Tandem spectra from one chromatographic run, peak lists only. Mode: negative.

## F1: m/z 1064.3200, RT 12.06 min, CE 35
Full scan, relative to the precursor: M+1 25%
 Peak m/z      Int.
 702.4046       100

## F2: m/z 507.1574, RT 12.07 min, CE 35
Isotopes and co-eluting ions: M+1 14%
 Peak m/z      Int.
 165.1193       100
 325.2695        12
 490.0229        48

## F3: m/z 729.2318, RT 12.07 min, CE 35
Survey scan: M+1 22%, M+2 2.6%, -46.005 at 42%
 Peak m/z      Int.
 446.2015       100
 699.2885        46

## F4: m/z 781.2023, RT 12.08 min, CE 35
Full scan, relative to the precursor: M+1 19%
 Peak m/z      Int.
 448.1305        53
 619.3019       100
 665.1169        36
 763.3914        30

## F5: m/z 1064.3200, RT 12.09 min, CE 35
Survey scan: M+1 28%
 Peak m/z      Int.
 739.4620       100
 966.3033        91

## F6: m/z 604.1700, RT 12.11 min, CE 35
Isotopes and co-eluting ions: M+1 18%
 Peak m/z      Int.
 199.9494         2
 202.1207         3
 243.9095         2
 261.1552         7
 262.1588       100
 343.4122         2
 344.1689         3
 441.0804         4
 442.2388         3
 473.1699         3
 542.0129         1
 585.3051         5
 586.3264         3

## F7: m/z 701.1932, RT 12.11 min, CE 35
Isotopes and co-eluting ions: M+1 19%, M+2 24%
 Peak m/z      Int.
 341.1055         2
 383.2178         2
 442.8980         3
 485.2691         1
 503.0974         3
 539.2348         3
 665.2442       100

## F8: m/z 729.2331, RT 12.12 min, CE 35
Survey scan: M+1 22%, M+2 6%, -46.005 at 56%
 Peak m/z      Int.
 225.2113        84
 351.3343        52
 386.3419       100
 665.5102        85
 693.3544        70
 708.3906        52

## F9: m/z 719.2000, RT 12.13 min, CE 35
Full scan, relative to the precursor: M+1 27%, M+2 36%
 Peak m/z      Int.
 377.1289       100
 497.2298        13
 587.2295        72
 699.9547         8

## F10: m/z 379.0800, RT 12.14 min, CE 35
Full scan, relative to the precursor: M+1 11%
 Peak m/z      Int.
 179.0930         1
 215.0632         2
 216.0487         2
 217.0354         9
 341.1724       100
 342.1111        35
 343.2071         9

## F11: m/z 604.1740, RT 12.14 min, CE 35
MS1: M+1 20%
 Peak m/z      Int.
 202.1053         5
 218.0180         1
 262.0187       100

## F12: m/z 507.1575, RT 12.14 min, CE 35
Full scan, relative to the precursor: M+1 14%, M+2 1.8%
 Peak m/z      Int.
 165.0240       100
 361.9222        37

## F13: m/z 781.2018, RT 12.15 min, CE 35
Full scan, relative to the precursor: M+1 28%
 Peak m/z      Int.
 316.7671         5
 383.3118         3
 523.1851         4
 591.5975         6
 609.7661        22
 619.4412        10
 665.3022        70
 690.2675        22
 703.2574        48
 704.6756        27
 705.3198         6
 707.3339       100
 721.2022        54
 742.3685         8
 744.9649        13

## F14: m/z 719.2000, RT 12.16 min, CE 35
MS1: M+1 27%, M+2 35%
 Peak m/z      Int.
 373.3522       100
 377.5037        42
 436.4675        96
 557.2949        93

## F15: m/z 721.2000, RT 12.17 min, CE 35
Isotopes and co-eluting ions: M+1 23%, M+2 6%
 Peak m/z      Int.
 305.2005         4
 341.1766        19
 342.2391         9
 377.1425        56
 378.1989        48
 379.1356       100
 438.4158         3
 499.3645         6
 544.3253         9
 574.2730         2
 631.3257        21
 647.2032         4
 661.2313        18
 704.5965         5

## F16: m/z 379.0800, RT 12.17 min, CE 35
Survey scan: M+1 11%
 Peak m/z      Int.
 214.9898         2
 216.0073         2
 217.0921         9
 341.1413       100
 342.1536        33
 343.2337        11

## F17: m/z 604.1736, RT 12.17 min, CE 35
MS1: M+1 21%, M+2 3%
 Peak m/z      Int.
 202.0228         6
 217.9648         1
 262.0110       100

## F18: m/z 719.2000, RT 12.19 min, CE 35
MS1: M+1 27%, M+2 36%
 Peak m/z      Int.
 377.1772        72
 497.5144        32
 647.3881       100

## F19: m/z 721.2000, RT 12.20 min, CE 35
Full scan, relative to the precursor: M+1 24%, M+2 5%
 Peak m/z      Int.
 338.0398         2
 341.3310        14
 342.1846         2
 342.9716         1
 377.1846        59
 378.1248        47
 379.0909       100
 469.1967         5
 487.0597         1
 544.2225         4
 558.4140         4
 576.5002         4
 599.2218         5
 615.6588         3
 643.6194         2
 646.1505         4
 661.2927         7
 684.3763         3
 704.1476         2

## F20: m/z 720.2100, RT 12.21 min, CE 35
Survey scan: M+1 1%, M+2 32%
 Peak m/z      Int.
 304.0328        40
 377.1639       100
 558.1722        15
 682.2044        63

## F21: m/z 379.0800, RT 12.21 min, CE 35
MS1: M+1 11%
 Peak m/z      Int.
 215.0631         2
 216.0392         2
 217.0191         8
 341.1608       100
 342.1457        37
 343.1547         9

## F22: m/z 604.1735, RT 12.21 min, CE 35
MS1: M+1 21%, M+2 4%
 Peak m/z      Int.
 202.0106         6
 217.9405         2
 262.0348       100

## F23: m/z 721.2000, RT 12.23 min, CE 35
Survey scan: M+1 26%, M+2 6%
 Peak m/z      Int.
 217.0752         3
 331.4092        12
 341.3858         3
 376.7266        24
 377.3907         6
 379.1338       100
 398.1409         4
 458.2418         3
 550.3207        31
 712.2578         2

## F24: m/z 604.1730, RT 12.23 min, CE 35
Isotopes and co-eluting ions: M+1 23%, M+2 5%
 Peak m/z      Int.
 202.0694         6
 218.0197         1
 262.0470       100

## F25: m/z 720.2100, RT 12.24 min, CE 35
 Peak m/z      Int.
 498.2560       100
 677.2833        42
 702.2846        76

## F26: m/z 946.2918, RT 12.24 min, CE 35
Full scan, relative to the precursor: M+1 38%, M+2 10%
 Peak m/z      Int.
 723.7310       100

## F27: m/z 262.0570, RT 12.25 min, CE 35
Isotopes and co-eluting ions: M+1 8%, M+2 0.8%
 Peak m/z      Int.
  95.9069        17
 128.0473         9
 138.0023         3
 140.0885         1
 142.0073        55
 156.0986         2
 158.0343        84
 172.0385         6
 187.8940         3
 200.0530        13
 201.9945       100
 218.0718        18
 218.9840         6
 244.0010         8

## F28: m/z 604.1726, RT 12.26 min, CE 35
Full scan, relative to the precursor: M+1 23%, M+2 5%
 Peak m/z      Int.
 202.0997         5
 218.0746         1
 262.0923       100

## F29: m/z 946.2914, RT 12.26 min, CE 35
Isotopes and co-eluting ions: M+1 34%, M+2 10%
 Peak m/z      Int.
 279.6147       100

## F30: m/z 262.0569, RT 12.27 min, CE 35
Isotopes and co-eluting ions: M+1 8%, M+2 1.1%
 Peak m/z      Int.
  96.0044        19
 127.9471         8
 128.9664         2
 137.9833         4
 139.8905         1
 141.9328        61
 155.9956         2
 158.0361        94
 172.0238         7
 174.1093         1
 187.9920         3
 200.0609        15
 202.0052       100
 217.9424        20
 219.0809         6
 244.0076         7

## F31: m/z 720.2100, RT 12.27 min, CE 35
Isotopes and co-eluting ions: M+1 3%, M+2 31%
 Peak m/z      Int.
 437.3928        78
 513.1488        48
 567.3742       100
 590.3643        33

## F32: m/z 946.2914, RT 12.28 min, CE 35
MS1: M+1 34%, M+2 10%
 Peak m/z      Int.
 487.1906       100
 623.8267        25
 771.2356        42

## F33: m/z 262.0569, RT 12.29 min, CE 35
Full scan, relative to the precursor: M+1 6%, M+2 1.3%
 Peak m/z      Int.
  95.9728        18
 127.9870         8
 138.0262         5
 140.0662         2
 141.9146        56
 156.0189         3
 157.9982        98
 172.0238         6
 187.9904         3
 200.0366        15
 201.9525       100
 217.9983        20
 219.0478         6
 244.0971         8

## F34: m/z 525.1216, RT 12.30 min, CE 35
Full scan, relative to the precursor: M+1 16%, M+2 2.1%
 Peak m/z      Int.
 158.0513         4
 202.0080         8
 218.1118         2
 262.0370       100

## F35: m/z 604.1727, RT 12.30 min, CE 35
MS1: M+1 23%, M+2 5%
 Peak m/z      Int.
 202.1455         5
 202.9127         9
 218.9235         9
 220.0153         6
 261.9935       100
 263.0704        51
 264.1923        48
 282.0915         6
 300.0435         8
 305.2130         2
 323.1950         4
 346.1305         2
 385.0900         7
 403.0676         6
 514.3105         8
 532.1819         6
 586.2704         2

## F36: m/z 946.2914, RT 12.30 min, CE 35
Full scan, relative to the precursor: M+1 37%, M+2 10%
 Peak m/z      Int.
 714.8187        43
 810.0070       100

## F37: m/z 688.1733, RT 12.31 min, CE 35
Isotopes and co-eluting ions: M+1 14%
 Peak m/z      Int.
 346.1417       100

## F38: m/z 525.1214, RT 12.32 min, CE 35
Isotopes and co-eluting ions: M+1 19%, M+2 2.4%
 Peak m/z      Int.
 158.0092         4
 200.1385         1
 202.0522         6
 217.9653         1
 262.0073       100

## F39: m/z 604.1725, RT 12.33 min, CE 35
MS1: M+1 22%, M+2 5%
 Peak m/z      Int.
 201.1252         3
 204.1479         2
 218.9514         8
 262.0108        84
 262.9763        18
 264.0892       100
 281.9708         2
 346.0001         7
 362.3616         2
 385.0566        16
 403.1401         7
 403.7902         5
 420.1734         3
 469.1841         2

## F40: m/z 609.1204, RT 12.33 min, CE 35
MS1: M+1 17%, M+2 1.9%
 Peak m/z      Int.
 346.0978       100

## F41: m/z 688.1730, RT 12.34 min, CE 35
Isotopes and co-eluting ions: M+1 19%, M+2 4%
 Peak m/z      Int.
 346.0978       100

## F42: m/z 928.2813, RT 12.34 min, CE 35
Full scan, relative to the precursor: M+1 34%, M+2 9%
 Peak m/z      Int.
 262.1501       100
 281.0090         6
 341.2179         4
 444.8651         3
 503.1456         5
 665.2428        36
 829.3870         2
 830.3745         6
 850.0639         3
 868.1460         4

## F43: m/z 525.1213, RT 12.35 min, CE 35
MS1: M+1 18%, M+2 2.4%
 Peak m/z      Int.
 158.0108         3
 200.0475         1
 202.0874         7
 262.0126       100

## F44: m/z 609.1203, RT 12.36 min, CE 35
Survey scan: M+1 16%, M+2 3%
 Peak m/z      Int.
 346.1025       100

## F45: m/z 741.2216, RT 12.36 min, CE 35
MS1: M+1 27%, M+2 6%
 Peak m/z      Int.
 262.0890        36
 398.8454        18
 604.0133       100
 665.3397         1

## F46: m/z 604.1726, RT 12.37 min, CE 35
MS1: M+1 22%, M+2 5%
 Peak m/z      Int.
 171.8608         5
 201.9431         6
 203.2149         2
 204.1519         6
 216.0678         2
 218.0664         2
 259.0356         5
 262.0617       100
 263.0964        71
 264.0635        56
 273.1143         3
 282.3499         1
 322.9433         1
 346.1051         7
 378.4467         1
 385.0855        10
 403.0775        11
 483.1933         1
 486.3519         1
 588.1335         1

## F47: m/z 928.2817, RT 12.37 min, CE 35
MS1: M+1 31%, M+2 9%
 Peak m/z      Int.
 262.1467       100
 340.7823         4
 341.4091        10
 443.2188         6
 503.3163         9
 665.2183        99
 765.4003         4
 868.0890         9

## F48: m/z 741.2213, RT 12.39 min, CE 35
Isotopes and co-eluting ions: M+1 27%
 Peak m/z      Int.
 262.0304        21
 341.4017         2
 399.0871        11
 603.9223       100
 604.5475         3

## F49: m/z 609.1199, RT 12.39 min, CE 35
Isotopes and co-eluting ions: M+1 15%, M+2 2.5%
 Peak m/z      Int.
 346.1695       100

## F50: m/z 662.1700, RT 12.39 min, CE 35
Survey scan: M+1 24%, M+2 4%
 Peak m/z      Int.
 262.2817         4
 320.3737         8
 398.6729         9
 602.2271       100

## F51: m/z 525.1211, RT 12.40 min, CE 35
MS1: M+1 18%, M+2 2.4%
 Peak m/z      Int.
 202.1044         8
 202.9680         3
 219.2671         6
 262.0400       100
 263.0447        94
 324.0699         8
 481.1728         3
 482.2418        11
 487.3751         9
 489.2693         5

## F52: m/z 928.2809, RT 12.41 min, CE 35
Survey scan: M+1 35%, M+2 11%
 Peak m/z      Int.
 262.1144        85
 442.9722         3
 502.7697        35
 665.3688       100
 805.4159        10
 868.4396        14
 910.1953         6

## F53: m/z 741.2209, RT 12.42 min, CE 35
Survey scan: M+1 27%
 Peak m/z      Int.
 395.7098        40
 604.1668       100

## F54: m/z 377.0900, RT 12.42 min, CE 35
 Peak m/z      Int.
 215.0220         8
 341.1305       100

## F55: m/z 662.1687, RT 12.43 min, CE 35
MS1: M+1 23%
 Peak m/z      Int.
 259.9120        24
 262.1971         9
 276.9856         9
 320.0760       100
 398.8616        43
 441.4627        28
 533.3109        11
 602.2150        83

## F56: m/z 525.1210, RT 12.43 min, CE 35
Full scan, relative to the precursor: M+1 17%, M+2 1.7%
 Peak m/z      Int.
 158.0246         4
 202.1295         4
 203.0475         4
 217.9240         2
 223.2488         1
 244.9710         1
 262.0256       100
 263.0785        43
 268.1367         1
 318.3718         3
 323.9464         3
 447.8975         2
 487.2679         7
 488.4279         1
 508.5806         2

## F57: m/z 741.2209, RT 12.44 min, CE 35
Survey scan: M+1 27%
 Peak m/z      Int.
 262.1977        69
 263.0302        25
 346.2812         8
 398.8173        18
 399.7490         7
 459.9348         5
 475.3575        12
 549.1847         5
 604.0480        86
 605.0863       100
 608.3068         3
 704.9075        15
 724.2158        17

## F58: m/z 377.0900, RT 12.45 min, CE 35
 Peak m/z      Int.
 215.0716         9
 341.1397       100

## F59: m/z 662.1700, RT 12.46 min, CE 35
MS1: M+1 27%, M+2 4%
 Peak m/z      Int.
 215.9652         6
 262.1607        21
 311.2565        13
 320.0859       100
 326.2671        52
 398.7136         9
 451.2559        12
 525.1454        47
 564.1224         7
 588.0389        32
 602.1099        46
 643.4161        28

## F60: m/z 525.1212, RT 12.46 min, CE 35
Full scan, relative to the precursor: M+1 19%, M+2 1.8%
 Peak m/z      Int.
 157.9846         7
 201.8815        14
 203.1962        11
 218.0827         7
 223.1718         2
 241.0653         2
 262.0764       100
 263.0848        88
 334.3177         5
 362.7875         9
 372.3431         6
 390.4353         9
 448.2356         5
 464.0529         7
 466.0663         4
 488.3647         4
 490.2719         3

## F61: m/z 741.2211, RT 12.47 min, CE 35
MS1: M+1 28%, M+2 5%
 Peak m/z      Int.
 262.0965        79
 262.9801        35
 398.9068        38
 400.0239         6
 459.7625        24
 605.1268       100
 609.5152        29
 704.4844        15

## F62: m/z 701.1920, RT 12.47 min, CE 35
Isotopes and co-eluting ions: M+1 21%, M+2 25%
 Peak m/z      Int.
 341.0049         2
 383.3237         2
 443.0163         3
 485.2238         1
 502.9847         4
 539.2350         3
 563.1470         6
 665.2557       100

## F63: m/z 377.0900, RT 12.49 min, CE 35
 Peak m/z      Int.
 215.0099         9
 341.1435       100

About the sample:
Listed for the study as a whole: food metagenome, blank sample
Acquired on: LTQ-FT (Thermo Fisher Scientific)
Sample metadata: food: Tofu; organism: food metagenome
Dataset: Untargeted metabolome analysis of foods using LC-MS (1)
